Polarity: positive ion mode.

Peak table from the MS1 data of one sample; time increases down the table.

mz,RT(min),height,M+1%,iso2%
229.139,9.52,9.0e3,-,-
158.027,9.52,4.3e3,-,-
236.070,9.54,4.5e3,-,-
220.026,9.58,5.3e3,-,-
236.073,9.61,4.3e3,-,-
220.026,9.67,5.5e3,-,-
185.114,9.68,6.1e3,-,-
236.070,9.69,5.1e3,-,-
359.238,9.72,4.5e3,-,-
229.142,9.75,8.8e3,-,-
429.370,9.75,4.6e3,39,-
429.375,9.75,5.2e3,34,-
220.023,9.80,5.3e3,-,-
220.026,9.83,5.6e3,-,-
884.601,9.85,5.2e3,-,-
416.363,9.89,6.2e3,31,-
236.073,9.89,4.6e3,-,-
229.142,9.93,8.8e3,-,-
220.023,9.93,5.8e3,-,-
236.070,9.95,5.1e3,-,-
261.130,9.99,1.1e4,-,-
332.331,10.00,1.9e4,-,-
338.344,10.00,1.3e4,-,-
141.001,10.00,1.1e4,-,-
310.313,10.00,1.1e4,-,-
375.208,10.00,9.5e3,-,-
316.928,10.00,8.7e3,-,-
167.993,10.00,8.1e3,-,-
346.256,10.00,7.6e3,-,-
280.095,10.00,6.8e3,-,-
229.139,10.01,9.6e3,-,-
760.582,10.01,7.7e3,-,-
359.240,10.01,6.5e3,-,-
149.082,10.01,5.8e3,-,-
236.073,10.01,6.0e3,-,-
229.142,10.02,1.0e4,-,-
248.055,10.06,4.2e3,-,-
220.026,10.08,6.2e3,-,-
722.552,10.10,6.5e3,-,-
229.139,10.15,1.0e4,-,-
518.491,10.15,9.2e3,37,14
558.484,10.16,1.5e4,35,-
220.023,10.17,6.2e3,-,-
137.107,10.17,4.9e3,-,-
492.476,10.17,4.4e3,39,-
279.092,10.19,1.2e4,-,-
357.137,10.20,4.6e3,-,-
123.091,10.21,1.5e4,-,-
430.377,10.21,3.1e4,23,4
229.142,10.22,1.0e4,-,-
109.075,10.22,6.6e3,-,-
220.026,10.23,6.1e3,-,-
229.139,10.24,9.7e3,-,-
236.070,10.39,6.9e3,-,-
220.023,10.41,5.6e3,-,-
576.411,10.44,5.5e3,-,-
229.139,10.44,9.3e3,-,-
220.026,10.46,5.7e3,15,12
164.117,10.49,4.4e3,-,-
138.102,10.50,1.1e4,-,-
284.296,10.50,2.6e4,-,-
338.341,10.50,1.2e4,28,-
310.313,10.50,1.1e4,-,-
167.993,10.50,8.2e3,-,-
318.928,10.50,5.0e3,-,-
111.091,10.51,1.7e4,8,-
150.102,10.51,7.5e3,-,-
230.138,10.51,4.4e3,-,-
97.075,10.53,9.1e3,-,-
125.084,10.53,2.6e4,-,-
437.194,10.55,9.4e3,-,-
663.494,10.56,9.6e3,-,-
279.092,10.57,9.3e3,-,-
149.931,10.58,1.6e4,-,-
326.876,10.58,8.5e3,15,-
218.148,10.58,7.8e3,-,-
337.103,10.58,4.3e3,-,-
669.418,10.58,3.1e4,25,-
106.059,10.58,2.8e4,-,-
361.235,10.58,2.4e4,-,-
236.070,10.58,1.9e4,-,-
359.239,10.58,1.7e4,19,-
166.106,10.58,1.5e4,-,-
713.442,10.58,1.4e4,36,-
121.966,10.58,1.3e4,-,-
229.141,10.58,1.2e4,-,-
185.114,10.58,1.0e4,-,-
301.074,10.58,7.9e3,-,-
425.215,10.58,7.8e3,22,-
447.903,10.58,7.0e3,-,-
441.296,10.58,6.9e3,26,-
123.963,10.58,6.6e3,-,-
191.128,10.58,5.2e3,-,-
177.113,10.58,5.0e3,-,-
175.096,10.58,4.3e3,-,-
217.104,10.59,1.7e4,-,-
148.086,10.59,1.5e4,-,-
576.408,10.59,9.4e3,-,-
189.113,10.59,8.4e3,-,-
532.382,10.59,8.2e3,28,-
162.102,10.59,6.6e3,-,-
610.186,10.59,4.7e3,57,-
190.107,10.59,4.3e3,-,-
874.553,10.59,2.7e4,-,-
823.532,10.59,2.1e4,-,-
896.539,10.59,1.9e4,-,-
846.526,10.59,1.8e4,-,-
309.087,10.59,1.4e4,-,-
880.581,10.59,8.7e3,-,-
213.112,10.59,4.9e3,-,-
884.605,10.60,3.0e4,-,-
816.581,10.60,2.6e4,46,-
723.496,10.60,2.3e4,-,-
393.210,10.60,2.1e4,-,-
858.591,10.60,1.3e4,-,-
912.522,10.60,1.2e4,-,-
803.522,10.60,1.2e4,-,-
247.163,10.60,1.0e4,-,-
666.481,10.60,1.0e4,-,-
344.299,10.60,9.3e3,-,-
922.558,10.60,9.1e3,-,-
616.464,10.60,8.6e3,-,-
721.471,10.60,8.1e3,-,-
742.532,10.60,2.9e4,42,-
392.777,10.60,2.8e4,-,-
870.545,10.60,2.7e4,-,-
751.539,10.60,2.5e4,-,-
494.811,10.60,2.4e4,-,-
404.789,10.60,2.3e4,64,-
764.546,10.60,2.3e4,71,-
793.565,10.60,1.9e4,-,-
422.761,10.60,1.7e4,-,-
780.063,10.60,1.7e4,-,-
765.059,10.60,1.5e4,-,-
216.950,10.60,1.4e4,-,-
842.523,10.60,1.3e4,-,-
856.574,10.60,1.2e4,-,-
234.883,10.60,1.2e4,-,-
738.526,10.60,1.0e4,-,-
800.520,10.60,9.4e3,-,-
346.256,10.60,9.2e3,-,-
785.073,10.60,9.1e3,-,-
401.281,10.60,8.2e3,-,-
384.285,10.60,6.2e3,-,-
861.620,10.60,5.7e3,-,-
451.288,10.60,4.7e3,-,-
750.536,10.61,3.2e4,-,-
700.525,10.61,3.1e4,-,-
502.327,10.61,3.1e4,25,-
464.748,10.61,3.0e4,52,-
736.586,10.61,2.9e4,-,-
321.209,10.61,2.8e4,-,-
763.608,10.61,2.8e4,-,-
717.587,10.61,2.7e4,-,-
753.543,10.61,2.6e4,-,-
844.526,10.61,2.6e4,44,-
395.758,10.61,2.5e4,45,-
392.281,10.61,2.5e4,-,-
731.597,10.61,2.4e4,-,-
477.756,10.61,2.4e4,-,-
424.778,10.61,2.3e4,-,-
362.237,10.61,2.2e4,-,-
689.556,10.61,2.1e4,52,-
476.313,10.61,1.9e4,-,-
405.790,10.61,1.8e4,54,-
701.539,10.61,1.8e4,-,-
364.258,10.61,1.7e4,-,-
406.792,10.61,1.6e4,-,-
838.628,10.61,1.5e4,-,-
777.551,10.61,1.5e4,-,-
822.641,10.61,1.5e4,42,-
575.502,10.61,1.5e4,41,-
380.264,10.61,1.5e4,-,-
463.741,10.61,1.4e4,-,-
716.516,10.61,1.3e4,-,-
397.753,10.61,1.3e4,-,-
378.272,10.61,1.2e4,-,-
331.844,10.61,1.2e4,-,-
425.309,10.61,1.1e4,-,-
381.743,10.61,1.1e4,-,-
729.583,10.61,1.1e4,-,-
417.795,10.61,1.1e4,-,-
369.739,10.61,1.0e4,-,-
802.630,10.61,1.0e4,-,-
360.847,10.61,9.5e3,-,-
772.065,10.61,9.3e3,-,-
339.291,10.61,9.1e3,-,-
361.273,10.61,9.1e3,-,-
343.788,10.61,8.9e3,-,-
293.177,10.61,8.3e3,-,-
387.774,10.61,8.2e3,-,-
316.719,10.61,8.0e3,-,-
398.340,10.61,7.5e3,-,-
360.220,10.61,7.5e3,-,-
548.407,10.61,7.4e3,-,-
435.770,10.61,7.3e3,-,-
411.263,10.61,7.0e3,-,-
435.309,10.61,6.9e3,-,-
526.285,10.61,6.8e3,-,-
451.741,10.61,6.6e3,-,-
